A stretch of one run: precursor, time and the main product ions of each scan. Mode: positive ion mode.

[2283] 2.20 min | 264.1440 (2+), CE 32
main peaks: 246.135	129.102	228.123	182.117	200.129	264.147	84.081	72.081	70.065	240.134	127.087	70.029	218.138	191.972	245.893 | other peaks: 140.107	283.033	186.114	198.113	86.097	171.000	114.955	302.778	117.572	56.521

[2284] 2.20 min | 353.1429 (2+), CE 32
main peaks: 353.138	70.029	683.310	334.141	344.119	343.144	684.284	435.231	299.112	84.082	330.117	299.616	568.274	334.633	129.103	279.139

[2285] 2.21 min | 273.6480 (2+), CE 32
main peaks: 129.102	72.081 | other peaks: 240.134	373.173	239.151	372.189	84.081	157.097	130.105	390.199	262.142	222.124

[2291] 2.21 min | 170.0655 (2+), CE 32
main peaks: 136.062	56.050 | other peaks: 236.045	88.021	124.113	134.616	152.071	157.019	78.949	124.078	88.184

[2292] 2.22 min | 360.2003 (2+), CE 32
main peaks: 84.081	129.102	360.201	86.097	351.687 | other peaks: 106.050	274.026	244.130	226.119	352.189	285.170	355.162	293.683	373.173	198.125	307.679	299.167	337.151	501.264	60.045	462.256	486.262	240.134	468.244	293.603	293.099	347.227	484.243	440.247	356.148	308.174	85.084	70.028	241.121

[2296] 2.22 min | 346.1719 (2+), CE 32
main peaks: 187.108	477.242	72.081 | other peaks: 390.212	215.103	142.087	127.087	478.242	105.066	88.040	188.112	169.098	216.100	245.124	60.045	175.118	337.167	70.066	170.081

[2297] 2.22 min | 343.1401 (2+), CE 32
main peaks: 343.142	334.136	298.143	72.081	334.634	129.103	662.317	84.081	325.133 | other peaks: 280.622	289.138	261.637	70.029	226.117	325.622	289.632	101.071	306.633	298.643	84.044	267.616	276.624	285.139	311.132	262.140	239.150	326.119	240.141	320.139	272.119	308.105	281.123	373.184	245.111	311.626	283.263

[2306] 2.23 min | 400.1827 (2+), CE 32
main peaks: 72.081	400.182	101.071	272.124	244.130	355.162 | other peaks: 84.045	173.055	84.081	226.119	129.102	228.136	227.105	145.062	383.158	289.154	254.114	354.179	120.082	382.173	372.188	156.078	110.072	284.092	250.119	127.051	337.149	147.077	129.068	117.103	283.102	157.099	70.029

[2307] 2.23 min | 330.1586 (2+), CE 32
main peaks: 129.102	72.081	70.029	226.119	373.172	240.134	262.140	145.061	239.151	372.189	390.198 | other peaks: 84.081	173.056	546.288	101.071	134.045	127.050	308.164	84.044	157.097	489.268	244.131	74.024	222.124	245.139	228.134	88.039	272.121	254.116	257.160	100.040	99.055	227.104	355.160	117.102	83.061

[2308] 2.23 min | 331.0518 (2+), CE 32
main peaks: 129.102	72.081	70.029	226.119	373.172	240.134	262.140	145.061	239.151	372.188	84.081 | other peaks: 173.056	390.197	101.071	134.044	127.050	546.286	157.097	244.128	245.138	84.045	489.265	74.024	222.123	272.124	254.114	88.039	374.175	228.135	355.163	99.055	227.115	273.649	257.160	100.039	83.060

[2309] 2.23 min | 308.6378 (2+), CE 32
main peaks: 70.029	70.065	129.102	116.071 | other peaks: 502.185	258.865	387.161	72.081	218.868	88.039	240.132	84.081	101.071	84.044	546.282	276.875	112.087	501.207	251.600	239.149	127.049	262.141	157.100	547.282	130.086	196.062	157.831	285.157	373.173	50.368	61.300	61.089

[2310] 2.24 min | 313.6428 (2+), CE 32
main peaks: 226.118	129.102	299.062	373.172	127.050	240.134	91.054	72.081 | other peaks: 84.081	290.587	226.067	149.024	300.061	70.029	296.113	88.039	99.055	227.124	222.123	254.115	134.046	281.051	84.044	291.089	355.158	304.587	211.058	155.044	130.106	278.102	232.627	59.449	56.050	59.226	251.898	122.854

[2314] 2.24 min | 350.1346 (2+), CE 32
main peaks: 350.135	292.622	283.616	284.109	226.102	226.596 | other peaks: 341.623	84.081	235.109	293.124	247.107	341.128	274.611	247.602	234.615	275.108	170.567	261.107	129.102	239.107	217.589	191.574	284.610	238.595	313.627	342.124	169.064	332.615	275.602	332.123	217.099	72.081	261.606	311.106	235.604	292.131

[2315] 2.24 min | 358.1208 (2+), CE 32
main peaks: 358.121	300.607	84.081	291.601	349.116	70.029	349.611	129.102	292.094	301.106	72.081 | other peaks: 278.613	282.595	234.088	311.077	283.092	340.602	134.045	127.051	277.606	312.069	226.119	277.111	274.085	283.587	225.576	313.126	294.052	356.102	234.588	84.045	88.039	436.088	298.051	339.075	331.605

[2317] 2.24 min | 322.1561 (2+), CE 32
main peaks: 226.119	129.102	373.172	72.081	127.050	240.134 | other peaks: 70.029	84.081	372.190	239.151	227.122	390.199	99.056	134.045	254.113	262.140	101.071	222.123	145.060	84.045	88.039	173.057	155.045	355.159	529.256	157.097	454.223	74.024	272.123	139.087	208.109	223.109	374.176

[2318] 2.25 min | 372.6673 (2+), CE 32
main peaks: 129.102	240.134	239.151 | other peaks: 84.081	70.065	120.081	222.123	83.060	116.071	87.055	84.044	128.082	355.160	223.109	272.127	88.039	501.241	355.643	139.086	258.147	216.097	102.055

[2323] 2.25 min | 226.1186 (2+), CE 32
main peaks: 127.050	226.119	72.081	99.055	228.042 | other peaks: 208.108	229.001	155.045	70.029	56.050	230.002	208.036	148.037

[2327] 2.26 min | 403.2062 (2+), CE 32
main peaks: 147.076	130.049	74.060	84.044	119.082	230.112	403.205	84.081	129.103	576.299	234.109	72.081	101.071 | other peaks: 394.690	217.083	195.078	102.055	187.108	430.230	572.300	222.125	60.045	199.071	240.129	325.195	56.050	97.394	216.923	83.428	62.946

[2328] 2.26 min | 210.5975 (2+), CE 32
main peaks: 156.077	110.071	229.001	74.060	84.045	194.941	56.050	149.961	196.920	319.140	136.076 | other peaks: 143.003	183.914	212.954	88.953	301.131	192.104	166.946	214.929	129.018	58.066	163.942	215.845	164.107	299.116	144.997	302.777	228.025	230.004	192.946	192.998	105.935	182.979	183.149	412.247	224.656

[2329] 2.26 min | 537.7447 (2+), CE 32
main peaks: 528.737	129.102	84.044	529.238	445.238	101.071	537.742	186.124	84.081	227.065	355.123	181.060	703.329 | other peaks: 261.154	532.269	244.094	520.225	226.082	199.071	204.134	348.186	198.087	520.726	185.092	528.566	157.097	129.067	370.210	354.143	613.219	88.039	612.248	814.383	224.105	139.051	198.198

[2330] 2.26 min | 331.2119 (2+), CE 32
main peaks: 129.102	72.081	226.119	70.029	240.134	373.173	145.061	239.150	262.140 | other peaks: 84.081	372.188	173.056	390.197	546.289	134.044	127.050	101.071	74.024	157.098	489.270	84.045	222.126	272.125	244.131	245.136	374.174	130.106	88.040	100.040	254.117	355.165	117.103	547.280	257.163	139.087	391.196

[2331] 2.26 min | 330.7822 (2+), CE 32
main peaks: 129.102	72.081	70.029	226.119	373.171	240.135	239.151	262.140	372.186	84.081	145.061 | other peaks: 173.056	390.197	134.045	101.071	546.289	127.050	84.045	157.098	74.024	228.134	222.124	245.132	244.131	489.272	88.039	272.125	254.112	100.040	322.651	116.035	257.162	128.034	226.167	55.054

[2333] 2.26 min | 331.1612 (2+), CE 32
main peaks: 129.102	72.081	226.119	70.029	373.173	240.134	239.151	262.139	372.188	145.061 | other peaks: 173.057	84.081	390.197	134.045	546.297	101.070	127.050	331.160	272.122	157.097	74.023	84.044	244.127	222.125	130.105	374.172	228.134	88.039	254.114	99.055	241.135	245.137	489.261	129.124	273.651	258.147

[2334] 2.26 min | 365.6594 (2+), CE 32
main peaks: 70.065	116.071	87.055	501.240	185.056	88.039	70.029 | other peaks: 616.251	386.208	348.633	272.136	168.029	255.110	196.060	167.046	557.193	581.195	599.216	387.164	598.213	556.209	115.087	212.103	340.119	626.252	365.663	84.045	502.241	327.627	404.191	150.019	99.007	300.110	582.181	112.088	117.075

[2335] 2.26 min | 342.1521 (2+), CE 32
main peaks: 342.151	129.103	72.081	661.315	240.135 | other peaks: 239.153	262.141	101.071	84.081	333.637	284.639	400.183	272.124	373.178	134.044	244.130	355.159	70.029	226.119	173.056	372.183	257.161	546.283	390.197	84.045	662.317	228.134	333.135	285.143	76.358

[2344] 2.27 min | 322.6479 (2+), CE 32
main peaks: 226.119	129.102	373.172	72.081	127.050	240.134	70.029 | other peaks: 84.081	372.189	239.151	227.122	390.200	145.061	99.056	134.045	222.124	262.140	254.115	101.071	374.176	88.039	84.045	155.046	173.057	355.163	529.267	322.650	157.097	208.109	83.060	223.110	74.024	130.107	272.125	244.130	265.133

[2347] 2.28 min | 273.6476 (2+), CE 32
main peaks: 129.102	72.081 | other peaks: 373.174	240.133	239.150	372.189	157.098	84.081	84.045	121.028	390.196	130.106	167.036	222.125	197.045	129.124	83.061	101.072

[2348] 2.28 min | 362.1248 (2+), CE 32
main peaks: 70.029	330.118	344.113	84.081	110.072	308.119	317.125	339.122	353.115 | other peaks: 72.081	226.121	275.028	299.609	127.051	330.619	129.102	344.614	354.107	670.418	295.601	299.114	68.567	84.045	77.950

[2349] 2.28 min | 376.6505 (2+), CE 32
main peaks: 376.650	84.044 | other peaks: 84.081	328.123	129.103	102.055	110.072	249.598	252.059	501.242	319.628	369.635	70.065	386.216	87.055	443.162	371.132	181.062	378.640	88.040	227.070	86.096	368.138	195.085	730.304	365.129	101.072	130.050	74.061	370.141	346.089	451.667	53.043	202.088	272.141	332.093

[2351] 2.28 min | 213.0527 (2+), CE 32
main peaks: 144.998	84.045	185.029	70.065	269.045	194.942	183.913 | other peaks: 130.051	190.543	116.071	102.055	110.072	88.076	223.040	130.982	140.003	147.077	251.033	203.035	142.018	158.013	201.924	126.988	55.935	184.976	199.550	167.082	296.059	129.139	196.063	159.015	270.079	195.078	171.079	207.138	151.125

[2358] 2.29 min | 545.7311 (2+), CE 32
main peaks: 545.732	110.071	129.102 | other peaks: 84.081	472.205	195.088	84.045	101.071	536.729	276.155	472.707	355.124	167.093	227.067	537.223	314.136	102.055	244.093	181.061	470.235	621.225	266.163	288.146	481.210	815.307	178.060	424.187	323.180	350.663	221.102	607.297	259.129	304.153	593.230	148.061	678.242

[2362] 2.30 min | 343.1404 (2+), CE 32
main peaks: 343.142	334.135	72.080	334.633	84.081	298.142 | other peaks: 129.101	70.065	662.295	110.071	325.629	257.043	283.257	70.029	84.044	185.059	311.634	101.072	605.351	226.117	456.653	150.684

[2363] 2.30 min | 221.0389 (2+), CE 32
main peaks: 84.044	84.960	189.005	207.018	179.022	161.013	115.007	104.107	143.002	286.045 | other peaks: 56.965	174.991	175.978	190.969	102.970	175.020	156.979	133.017	266.023	197.032	239.092	284.030	312.025	300.029	215.737	202.964	57.070	72.813	106.065	219.007	195.023	72.937	107.664

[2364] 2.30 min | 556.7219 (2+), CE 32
main peaks: 556.722 | other peaks: 110.071	483.195	84.081	129.102	492.210	548.217	547.716	483.695	195.089	435.185	84.045	345.162	101.071	443.692	506.151	809.291	837.282	482.221	276.157	326.135	478.154	167.094	355.128	621.231	629.274	607.290	227.067	151.085	244.094	583.238	288.143	266.162	593.237	314.139	377.105

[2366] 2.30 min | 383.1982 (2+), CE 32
main peaks: 84.044	72.081	136.076	129.102	84.081	110.071	181.062 | other peaks: 102.055	235.145	227.067	301.437	503.250	378.125	195.086	101.071	387.134	316.071	335.133	276.157	376.788	167.094	130.050	377.121	182.066	85.049	226.122	139.053	199.073	55.055	130.105	150.069	301.775	442.635	243.145	148.060	110.260

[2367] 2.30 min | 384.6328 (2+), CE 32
main peaks: 84.044	110.071	375.628	254.124	384.633	70.065	84.081	366.620	130.050 | other peaks: 129.102	147.077	376.126	310.092	367.124	366.788	355.111	241.058	269.042	251.033	252.580	350.663	327.105	196.061	195.081	83.061	302.816	87.056	270.096	327.600	140.083	221.108	279.080	317.771	102.055	249.099	269.590

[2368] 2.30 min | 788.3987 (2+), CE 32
main peaks: 129.102	120.081	110.071 | other peaks: 779.887	240.133	707.370	216.136	779.385	378.197	349.189	222.123	707.865	576.285	506.285	291.167	239.108	780.373	337.147	205.099	301.108	1198.553	344.231	186.086	523.229

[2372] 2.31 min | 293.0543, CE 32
main peaks: 202.963	246.955	264.967	132.958	160.954	90.948	72.938	130.980	219.055	189.006	174.970	136.076	150.969	160.063	265.062	143.001	161.014	115.006	179.025	207.017	176.983	148.989	205.092	156.958	233.227	70.958	158.975	192.980	84.045 | other peaks: 114.984

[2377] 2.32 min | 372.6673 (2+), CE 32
main peaks: 70.065	116.071	87.055	501.241	88.040	216.098	355.641 | other peaks: 102.055	84.044	326.123	386.220	112.087	196.060	70.029	255.108	199.070	226.084	334.636	129.103	244.094	640.264	157.061	354.658	356.145	181.062	630.263	136.040	272.137	171.077	120.082	404.188	195.078	185.056	553.197	355.151	502.235

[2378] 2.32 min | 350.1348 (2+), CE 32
main peaks: 350.134	283.618	292.620	284.111	226.102	110.072	84.081 | other peaks: 341.622	129.102	226.594	170.569	84.044	283.124	234.614	235.112	247.106	70.065	341.126	274.609	293.124	247.608	130.982	275.101	195.088	108.092	112.225	180.438	75.449	67.569

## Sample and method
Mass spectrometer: Thermo Q Exactive HF-X Orbitrap
Preparation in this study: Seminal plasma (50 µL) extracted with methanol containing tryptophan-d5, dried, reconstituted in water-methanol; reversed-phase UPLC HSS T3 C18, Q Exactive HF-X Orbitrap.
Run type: pooled QC
Sample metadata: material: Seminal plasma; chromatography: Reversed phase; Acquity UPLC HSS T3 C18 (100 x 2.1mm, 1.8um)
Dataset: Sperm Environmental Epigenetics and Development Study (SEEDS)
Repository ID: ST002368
